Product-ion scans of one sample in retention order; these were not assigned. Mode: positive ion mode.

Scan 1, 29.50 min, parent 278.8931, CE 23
94.987 [999], 117.078 [984], 201.999 [950]

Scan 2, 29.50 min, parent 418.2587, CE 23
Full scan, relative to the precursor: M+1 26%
101.205 [999], 340.605 [991], 263.645 [952], 59.120 [950], 52.696 [941], 113.623 [941], 394.928 [939], 57.450 [905], 59.469 [897], 81.517 [856]

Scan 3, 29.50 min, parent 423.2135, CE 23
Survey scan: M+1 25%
423.214 [999], 110.870 [83], 127.871 [77], 85.885 [75], 216.913 [73], 128.012 [71]

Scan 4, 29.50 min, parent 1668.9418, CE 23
203.215 [999], 217.482 [948]

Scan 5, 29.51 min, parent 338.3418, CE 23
338.342 [999], 140.464 [306], 165.102 [300], 98.705 [270], 75.657 [261], 173.257 [258]

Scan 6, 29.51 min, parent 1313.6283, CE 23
1059.280 [999], 854.936 [792], 817.661 [727], 315.703 [680], 1277.673 [677], 200.868 [655], 244.092 [651], 295.744 [644]

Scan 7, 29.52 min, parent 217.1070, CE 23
217.106 [999], 155.070 [526], 68.951 [300], 109.023 [247], 109.018 [206]

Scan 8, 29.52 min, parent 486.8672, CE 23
202.066 [999], 467.778 [635], 202.866 [620], 241.961 [595], 325.016 [577], 120.857 [570], 328.003 [568], 115.889 [568], 306.770 [554], 101.091 [535], 94.970 [530], 55.056 [513]

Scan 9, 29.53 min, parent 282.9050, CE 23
142.099 [999], 63.058 [959], 128.055 [902]

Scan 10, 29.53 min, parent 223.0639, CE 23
223.064 [999], 202.066 [171], 66.057 [109], 124.844 [102], 102.938 [99], 68.042 [93]

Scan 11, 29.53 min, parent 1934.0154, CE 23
177.319 [999], 333.026 [947], 244.708 [843], 615.963 [807], 358.837 [796], 176.613 [731]

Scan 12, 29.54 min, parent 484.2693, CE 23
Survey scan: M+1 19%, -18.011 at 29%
202.089 [999], 156.978 [535], 198.073 [483], 313.248 [460]

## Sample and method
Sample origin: Homo sapiens
MS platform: Thermo Orbitrap Exploris 240
Preparation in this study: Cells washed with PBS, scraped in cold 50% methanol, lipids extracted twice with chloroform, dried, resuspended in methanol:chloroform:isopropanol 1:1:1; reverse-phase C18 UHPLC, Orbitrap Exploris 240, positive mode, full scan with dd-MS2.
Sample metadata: material: cultured fibroblast cells; strain: HFF-hTERT fibroblasts; time: 48 hours post infection; treatment: HCMV infection (TB40/E-GFP)
Title: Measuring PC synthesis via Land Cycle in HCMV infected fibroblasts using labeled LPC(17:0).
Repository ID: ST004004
